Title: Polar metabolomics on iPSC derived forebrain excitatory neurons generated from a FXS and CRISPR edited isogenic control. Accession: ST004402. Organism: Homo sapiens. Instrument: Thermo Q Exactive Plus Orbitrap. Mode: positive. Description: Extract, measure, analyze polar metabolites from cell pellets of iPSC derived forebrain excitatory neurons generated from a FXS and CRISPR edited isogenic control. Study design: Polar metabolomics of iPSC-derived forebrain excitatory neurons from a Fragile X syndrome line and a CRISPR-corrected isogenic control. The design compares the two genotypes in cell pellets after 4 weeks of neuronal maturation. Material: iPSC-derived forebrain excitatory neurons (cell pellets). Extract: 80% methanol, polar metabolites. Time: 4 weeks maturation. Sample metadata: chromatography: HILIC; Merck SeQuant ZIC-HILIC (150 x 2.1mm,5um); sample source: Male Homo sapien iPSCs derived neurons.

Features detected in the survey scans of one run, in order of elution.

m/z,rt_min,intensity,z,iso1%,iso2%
274.910,7.23,4.6e4,-,-,-
228.196,7.23,3.6e4,-,-,-
144.982,7.26,3.9e5,-,-,-
164.067,7.26,2.4e5,-,-,-
162.118,7.26,2.4e5,-,-,-
146.980,7.26,1.8e5,-,-,-
129.102,7.26,1.6e5,-,-,-
162.122,7.26,1.2e5,-,-,-
146.123,7.26,1.0e5,-,-,-
137.984,7.26,9.3e4,-,-,-
212.033,7.26,8.9e4,-,-,-
162.123,7.26,8.2e4,-,-,-
158.986,7.26,8.1e4,-,-,-
151.097,7.26,7.1e4,-,-,-
234.918,7.26,6.9e4,-,-,-
186.944,7.26,6.2e4,-,-,-
179.093,7.26,6.1e4,-,-,-
82.014,7.26,5.7e4,-,-,-
120.972,7.26,5.5e4,-,-,-
103.087,7.26,5.3e4,-,-,-
96.958,7.26,5.2e4,-,-,-
168.946,7.26,5.0e4,-,-,-
138.103,7.26,4.7e4,-,-,-
109.101,7.26,4.7e4,-,-,-
193.108,7.26,4.5e4,-,-,-
183.078,7.26,4.3e4,-,-,-
156.991,7.28,2.3e5,-,-,-
163.110,7.28,2.0e5,-,-,-
84.081,7.28,1.4e5,-,-,-
157.988,7.28,1.1e5,-,-,-
164.930,7.28,1.0e5,-,-,-
141.051,7.28,1.0e5,-,-,-
85.077,7.28,9.9e4,-,-,-
103.039,7.28,9.8e4,-,-,-
202.922,7.28,9.4e4,-,-,-
162.929,7.28,5.8e4,-,-,-
139.988,7.28,5.6e4,-,-,-
136.950,7.28,5.2e4,-,-,-
83.086,7.28,4.8e4,-,-,-
236.128,7.28,4.3e4,-,-,-
183.113,7.28,3.4e4,-,-,-
182.085,7.30,2.3e5,-,-,-
101.071,7.30,1.0e5,-,-,-
144.927,7.30,9.2e4,-,-,-
122.007,7.30,7.3e4,-,-,-
192.138,7.30,5.3e4,-,-,-
204.066,7.30,5.1e4,-,-,-
122.060,7.30,3.5e4,-,-,-
97.992,7.33,2.9e5,-,-,-
107.061,7.33,1.7e5,-,-,-
120.102,7.33,1.4e5,-,-,-
206.025,7.33,8.8e4,-,-,-
99.092,7.33,8.4e4,-,-,-
112.051,7.33,7.5e4,-,-,-
119.086,7.33,7.0e4,-,-,-
200.068,7.33,5.9e4,-,-,-
105.104,7.33,5.3e4,-,-,-
166.064,7.33,5.0e4,-,-,-
192.087,7.33,4.7e4,-,-,-
97.040,7.33,4.7e4,-,-,-
112.112,7.33,4.4e4,-,-,-
133.097,7.33,4.0e4,-,-,-
135.081,7.33,3.8e4,-,-,-
164.093,7.33,3.6e4,-,-,-
207.018,7.33,3.5e4,-,-,-
217.950,7.33,3.4e4,-,-,-
159.149,7.33,3.2e4,-,-,-
199.087,7.33,3.1e4,-,-,-
173.092,7.35,3.5e5,-,-,-
102.092,7.35,2.3e5,-,-,-
118.091,7.35,1.0e5,-,-,-
155.154,7.35,8.1e4,-,-,-
183.149,7.35,7.0e4,-,-,-
149.082,7.35,6.5e4,-,-,-
284.206,7.35,6.4e4,-,-,-
162.134,7.35,6.3e4,-,-,-
393.297,7.35,5.6e4,-,-,-
146.165,7.35,4.3e4,-,-,-
261.088,7.35,4.1e4,-,-,-
220.925,7.35,4.1e4,-,-,-
82.066,7.35,3.8e4,-,-,-
188.130,7.35,3.4e4,-,-,-
159.100,7.35,3.1e4,-,-,-
160.133,7.35,3.0e4,-,-,-
118.079,7.35,2.5e4,-,-,-
303.137,7.38,1.6e5,-,-,-
116.107,7.38,1.3e5,-,-,-
244.129,7.38,8.5e4,-,-,-
180.044,7.38,5.0e4,-,-,-
810.132,7.38,4.9e4,-,-,-
101.116,7.38,4.6e4,-,-,-
95.086,7.38,3.8e4,-,-,-
240.170,7.38,3.3e4,-,-,-
175.108,7.38,3.1e4,-,-,-
385.128,7.40,7.6e4,-,-,-
261.127,7.40,6.1e4,-,-,-
89.035,7.40,5.7e4,-,-,-
283.165,7.40,2.8e4,-,-,-
210.017,7.42,3.8e5,-,-,-
74.024,7.42,1.7e5,-,-,-
120.091,7.42,1.1e5,-,-,-
220.133,7.42,1.1e5,-,-,-
118.083,7.42,1.0e5,-,-,-
428.275,7.42,6.2e4,-,-,-
284.197,7.42,5.4e4,-,-,-
167.052,7.42,4.8e4,-,-,-
91.095,7.42,4.7e4,-,-,-
421.104,7.42,4.6e4,-,-,-
245.027,7.42,4.4e4,-,-,-
220.071,7.42,4.3e4,-,-,-
185.092,7.42,3.2e4,-,-,-
75.027,7.45,1.5e5,-,-,-
292.035,7.45,9.8e4,-,-,-
101.017,7.45,6.7e4,-,-,-
118.075,7.45,3.8e4,-,-,-
124.059,7.45,3.0e4,-,-,-
152.107,7.45,2.9e4,-,-,-
147.022,7.47,4.1e5,-,-,-
277.199,7.47,2.0e5,-,-,-
247.129,7.47,1.5e5,-,-,-
169.142,7.47,4.2e4,-,-,-
153.077,7.47,3.7e4,-,-,-
203.184,7.47,3.3e4,-,-,-
234.185,7.50,7.0e4,-,-,-
138.055,7.50,6.1e4,-,-,-
100.040,7.50,6.0e4,-,-,-
254.175,7.50,5.4e4,-,-,-
169.097,7.50,5.3e4,-,-,-
214.942,7.50,5.1e4,-,-,-
132.056,7.50,3.6e4,-,-,-
153.066,7.50,3.5e4,-,-,-
139.098,7.50,3.1e4,-,-,-
196.133,7.50,2.6e4,-,-,-
96.056,7.50,2.6e4,-,-,-
150.128,7.52,1.9e5,-,-,-
161.096,7.52,1.1e5,-,-,-
122.097,7.52,1.0e5,-,-,-
118.082,7.52,9.9e4,-,-,-
148.043,7.52,8.0e4,-,-,-
224.113,7.52,5.3e4,-,-,-
240.108,7.52,4.9e4,-,-,-
100.051,7.52,4.5e4,-,-,-
174.957,7.52,4.1e4,-,-,-
212.064,7.52,2.9e4,-,-,-
228.123,7.52,2.8e4,-,-,-
85.051,7.52,2.8e4,-,-,-
181.061,7.55,2.4e5,-,-,-
101.108,7.55,2.2e5,-,-,-
168.097,7.55,1.1e5,-,-,-
82.945,7.55,8.9e4,-,-,-
118.092,7.55,6.4e4,-,-,-
98.985,7.55,6.1e4,-,-,-
141.006,7.55,5.3e4,-,-,-
277.082,7.55,5.0e4,-,-,-
199.082,7.55,4.9e4,-,-,-
269.039,7.55,4.7e4,-,-,-
237.164,7.55,4.0e4,-,-,-
236.164,7.55,3.7e4,-,-,-
218.984,7.55,3.4e4,-,-,-
180.138,7.55,3.3e4,-,-,-
178.035,7.55,3.2e4,-,-,-
150.055,7.55,2.8e4,-,-,-
259.092,7.57,4.0e5,1,9,-
122.071,7.57,3.5e5,1,11,13
247.058,7.57,2.0e5,-,-,-
80.948,7.57,2.0e5,-,-,-
127.050,7.57,1.6e5,-,-,-
203.102,7.57,9.2e4,-,-,-
276.144,7.57,8.2e4,-,-,-
151.087,7.57,6.2e4,-,-,-
173.916,7.57,5.6e4,-,-,-
152.057,7.57,4.6e4,-,-,-
151.050,7.57,4.5e4,-,-,-
154.134,7.57,4.4e4,-,-,-
152.983,7.57,4.1e4,-,-,-
166.123,7.57,3.9e4,-,-,-
144.138,7.57,3.4e4,-,-,-
222.098,7.57,2.9e4,-,-,-
297.111,7.59,2.7e5,-,-,-
212.084,7.59,1.6e5,-,-,-
180.086,7.59,1.0e5,-,-,-
319.093,7.59,6.8e4,-,-,-
160.076,7.59,5.5e4,-,-,-
187.108,7.59,5.1e4,-,-,-
227.102,7.59,4.7e4,-,-,-
191.058,7.59,4.7e4,-,-,-
192.102,7.59,3.8e4,-,-,-
184.133,7.59,3.5e4,-,-,-
663.453,7.59,3.3e4,-,-,-
236.150,7.59,3.1e4,-,-,-
195.113,7.59,2.9e4,-,-,-
183.113,7.59,2.7e4,-,-,-
189.123,7.62,1.3e5,-,-,-
276.108,7.62,4.9e4,-,-,-
72.045,7.62,4.8e4,-,-,-
175.913,7.62,3.1e4,-,-,-
120.056,7.64,4.6e5,1,7,-
158.981,7.64,1.0e5,-,-,-
168.089,7.64,8.3e4,-,-,-
174.076,7.64,5.6e4,-,-,-
